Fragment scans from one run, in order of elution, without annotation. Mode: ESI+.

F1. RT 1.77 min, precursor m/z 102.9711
- Tall: 84.9618
- Medium: 102.9710,89.0223
- Short: 88.0236,97.0304,84.9407,89.0841

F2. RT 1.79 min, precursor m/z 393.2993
- Tall: 393.2961
- Medium: 323.8770,364.1802,301.9557,267.0400,312.1711,243.1013,149.0297,155.1798,212.0321

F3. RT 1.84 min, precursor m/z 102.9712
- Tall: 84.9613
- Short: 88.0221,84.9374,102.9681

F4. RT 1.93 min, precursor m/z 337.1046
- Tall: 337.1048
- Medium: 146.9766,330.0907,155.0307,83.0210,239.2337,276.9247,327.1510,174.9835,279.0728

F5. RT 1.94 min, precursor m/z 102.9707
- Tall: 84.9615
- Medium: 97.0289
- Short: 88.0231,102.9721,82.9955,93.0521,90.9208

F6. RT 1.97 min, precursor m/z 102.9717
- Tall: 84.9596,88.0236
- Medium: 84.0910,91.0124,89.0288

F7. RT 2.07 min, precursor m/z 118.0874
- Tall: 118.0867
- Short: 100.9309,96.0102,90.9509,98.9836

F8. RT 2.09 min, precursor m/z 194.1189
- Tall: 164.9859,84.9632,194.1179
- Medium: 128.9865,107.9611,128.9629,148.9937,131.0031,100.9702,118.9363

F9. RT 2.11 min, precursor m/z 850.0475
- Tall: 807.9992
- Medium: 809.0080,850.0420,451.9460
- Short: 675.9642,353.8784,577.3221,234.9632,544.9711,228.9076

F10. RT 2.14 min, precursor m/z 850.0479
- Tall: 807.9964
- Medium: 850.0528,809.0008,563.9697
- Short: 164.9608,442.0029,319.9306,710.7978,378.4194,655.9806

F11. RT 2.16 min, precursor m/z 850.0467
- Tall: 807.9968
- Medium: 850.0527,808.9957
- Short: 809.9943,676.0025,809.0338,297.9256,543.9675,279.8834,562.9769

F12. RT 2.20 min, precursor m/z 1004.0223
- Tall: 944.0046,945.0102
- Short: 437.9265,461.4218,654.8050,695.9847,806.5956,436.7656,397.4478,818.7722

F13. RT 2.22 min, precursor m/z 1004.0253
- Tall: 943.9865
- Medium: 944.9975
- Short: 562.7072,946.2281,369.7179,793.8519,742.7509,838.2341,237.9083,436.4158

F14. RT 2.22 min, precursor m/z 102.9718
- Tall: 84.9612
- Medium: 79.0226,88.0247,88.0422

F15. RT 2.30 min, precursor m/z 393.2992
- Tall: 393.2954
- Medium: 265.0862,360.9253,347.0265,139.9424,348.0513,202.9755,237.9319,339.9649,162.0270

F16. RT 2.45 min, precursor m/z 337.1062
- Tall: 337.1082
- Medium: 132.0260,244.9574,276.9862,261.0988,107.0884,204.9480,294.8297,191.1428,305.7449

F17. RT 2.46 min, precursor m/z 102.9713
- Tall: 84.9607
- Medium: 102.9734

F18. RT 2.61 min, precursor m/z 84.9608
- Tall: 84.9614

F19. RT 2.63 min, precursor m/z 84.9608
- Tall: 84.9601

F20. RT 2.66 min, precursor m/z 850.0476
- Tall: 807.9991
- Medium: 809.0055,675.9757,245.9371,850.0525
- Short: 317.9343,210.9215,723.3426,258.9643,563.9602

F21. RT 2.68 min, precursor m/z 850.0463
- Tall: 808.0027
- Medium: 850.0502,675.9626,227.9313
- Short: 810.0209,231.0717,243.9407,318.0555,809.0090,154.9994

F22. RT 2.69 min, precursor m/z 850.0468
- Tall: 808.0007
- Medium: 850.0388,808.9968
- Short: 740.2551,391.9358,616.9529,694.7568,670.2199,676.9802,635.2870

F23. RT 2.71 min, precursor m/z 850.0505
- Tall: 808.0006
- Medium: 850.0548,808.9966
- Short: 212.9161,456.9906,319.9309,367.8989,476.4009,492.1740,234.9727

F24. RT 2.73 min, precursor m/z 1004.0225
- Tall: 943.9945
- Medium: 944.9978
- Short: 525.9440,426.4553,115.0364,709.0256,770.3833,758.7226,820.6628,944.2443

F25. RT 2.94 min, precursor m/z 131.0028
- Tall: 119.0333,112.0257,86.0958,85.0303,104.0055,100.9944,88.9316

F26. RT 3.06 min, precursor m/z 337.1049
- Tall: 337.1047
- Medium: 131.0036,138.9795,241.0225,261.2385,256.0091,304.9502,166.0859,279.9906,169.0168

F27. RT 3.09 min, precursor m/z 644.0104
- Tall: 644.0063
- Medium: 469.8954,460.4098,223.9477,564.3135,507.9874,413.9719,440.4483,478.4386,373.9433

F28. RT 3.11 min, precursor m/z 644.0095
- Tall: 644.0043
- Medium: 306.9993,562.1826,316.3661,513.3709,292.9720,261.0506,579.9235,320.9786,595.5793

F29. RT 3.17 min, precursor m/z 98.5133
- Tall: 87.0063,96.0113,78.0018
- Medium: 82.9970,97.0129,95.0117

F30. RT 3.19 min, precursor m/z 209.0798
- Tall: 209.0799,125.9880
- Medium: 149.0592,84.9617,195.0864,192.1066,102.9731,154.0468,185.0742,143.9961

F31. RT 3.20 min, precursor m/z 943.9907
- Tall: 943.9941
- Medium: 551.8190,770.6530,443.3978,622.6996,611.2870,664.4049,708.8622,767.8969,816.5724

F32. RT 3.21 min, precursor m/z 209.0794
- Tall: 209.0818
- Medium: 149.0121,133.0456,101.9711,131.0043,156.0365,180.9583
- Short: 132.9704,145.9305,115.0754

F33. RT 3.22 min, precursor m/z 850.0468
- Tall: 808.0081,809.0000,299.9263
- Medium: 675.9831,339.9362,850.0516,443.1110,245.9361,655.9854,285.1362

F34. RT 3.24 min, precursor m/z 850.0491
- Tall: 808.0026,809.0057
- Medium: 675.9984,409.2263,250.9101,581.4626,663.4973,428.9097
- Short: 622.2198,230.9312

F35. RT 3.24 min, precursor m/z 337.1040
- Tall: 337.1078
- Medium: 294.0271,181.0841,204.9058,159.0732,303.9097,272.8778,179.0690,85.1010,288.0702

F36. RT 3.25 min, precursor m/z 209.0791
- Tall: 209.0805
- Medium: 149.0119,168.9447,146.0462
- Short: 169.9964,162.0104,84.9615,118.9437,167.1109,201.0688

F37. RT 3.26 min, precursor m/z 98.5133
- Tall: 87.0051,96.0110
- Medium: 78.0019
- Short: 82.9974,77.0078,88.0927,90.9358,95.0116

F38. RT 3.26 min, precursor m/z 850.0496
- Tall: 808.0027
- Medium: 809.0053,810.0178,327.9696,475.9875,593.8957
- Short: 414.6976,439.4232,536.7594,489.1257

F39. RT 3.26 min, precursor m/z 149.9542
- Tall: 105.9635
- Medium: 132.0029,118.0268,138.0455,127.0536,110.0071,149.9535,112.0283,148.0576,148.0778

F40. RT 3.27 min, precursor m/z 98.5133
- Tall: 87.0053,96.0107
- Medium: 82.9956
- Short: 89.0047,81.0712,96.1337,77.9994

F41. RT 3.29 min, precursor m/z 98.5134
- Tall: 87.0058,96.0096
- Medium: 88.0241
- Short: 81.9364,79.0212,77.9993,86.0177

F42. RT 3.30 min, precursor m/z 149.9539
- Tall: 105.9642
- Medium: 112.0300,113.9656,117.0394,88.0254,90.9046,109.0286,85.0633,112.9747,96.9999

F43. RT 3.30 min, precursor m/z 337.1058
- Tall: 337.1028
- Medium: 181.0827,332.2242,250.0359,167.0007,263.0077,316.9550,226.0145,155.0705,262.0079

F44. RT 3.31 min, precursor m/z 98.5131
- Tall: 87.0057,96.0104
- Medium: 77.9999
- Short: 93.0049,87.0297,82.9990,86.0060,87.0859,95.9332,97.0105

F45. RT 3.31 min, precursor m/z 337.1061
- Tall: 337.1037,181.0835
- Medium: 157.1058,232.0582,317.9632,243.0511,185.0271,272.0568,160.8412,218.8652

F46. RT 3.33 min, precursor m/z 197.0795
- Tall: 197.0797
- Medium: 123.0393,110.9644,113.9635,190.9673,136.9316,115.9387,184.9952
- Short: 108.1415,138.0384

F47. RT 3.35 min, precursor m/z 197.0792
- Tall: 197.0787
- Medium: 172.9784,123.0415,154.9520
- Short: 186.0718,158.0016,172.0128,174.9704,158.9623,128.9432

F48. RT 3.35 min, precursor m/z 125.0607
- Tall: 84.9612
- Medium: 125.0581,102.9704,115.9403
- Short: 102.0172,111.9839,81.0714,90.9487,106.0073

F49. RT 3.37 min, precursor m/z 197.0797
- Tall: 197.0790,123.0414
- Medium: 144.9638,193.0177,116.9822,195.0924,139.0078,80.0248,104.0030,174.9747

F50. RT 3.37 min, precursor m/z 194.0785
- Tall: 169.9587,151.9501,107.9592,170.9607,171.9617
- Medium: 109.9594,186.1082,153.9502,164.9853,135.0453

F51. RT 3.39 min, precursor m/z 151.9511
- Tall: 107.9625
- Medium: 149.0131,121.0263,98.9770,151.9516,128.0207,117.0077,128.9350,132.9235,150.0596

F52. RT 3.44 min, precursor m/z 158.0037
- Tall: 106.9937,125.0034,158.0040,116.9767
- Medium: 128.9517,112.0297,146.9637
- Short: 135.9463,97.0083,97.0707

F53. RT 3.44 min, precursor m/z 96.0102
- Tall: 91.5205,88.9922,78.9831

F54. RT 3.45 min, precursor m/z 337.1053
- Tall: 244.9923,289.8965,227.0454,240.0917,256.0070,221.0014,294.0007,197.0731,273.8243,321.9425

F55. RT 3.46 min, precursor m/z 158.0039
- Tall: 106.9933,125.0043,158.0033,116.9773
- Short: 153.9583,97.0088,97.0650,134.9884,135.9476,139.0398

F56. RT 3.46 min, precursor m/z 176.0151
- Tall: 158.0039
- Medium: 106.9925,167.0193,116.9770,115.0114,77.0092,131.0024,159.0266,84.0890,115.0354

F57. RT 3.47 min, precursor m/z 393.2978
- Tall: 393.2953
- Medium: 184.9931,258.8705,347.1899,310.9415,370.1375,364.9995,372.0652,315.0513,352.8567

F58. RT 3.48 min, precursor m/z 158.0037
- Tall: 106.9931,125.0034,158.0043,116.9776
- Short: 128.9514,97.0076,112.0280,146.9637,134.9904,131.9781

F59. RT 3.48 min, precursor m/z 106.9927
- Tall: 93.0205,75.0124,84.0167,97.0079,84.9593
- Medium: 86.0051,85.0092
- Short: 93.0405

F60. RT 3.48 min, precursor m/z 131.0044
- Tall: 97.0101,88.9823,113.9643,122.0197,78.9987,120.0237,90.9055,121.9653,84.9607,90.9503

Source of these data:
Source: Mus musculus
Instrument: maXis 4G
Preparation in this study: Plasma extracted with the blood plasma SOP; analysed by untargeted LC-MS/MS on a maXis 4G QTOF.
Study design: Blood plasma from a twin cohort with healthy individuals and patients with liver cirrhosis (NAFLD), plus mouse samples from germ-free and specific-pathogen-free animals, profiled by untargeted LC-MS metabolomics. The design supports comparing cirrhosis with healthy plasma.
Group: germ-free mouse
Data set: Nobel twin study blood plasma
Keywords: blood, serum, twins, NAFLD, Cirrhosis
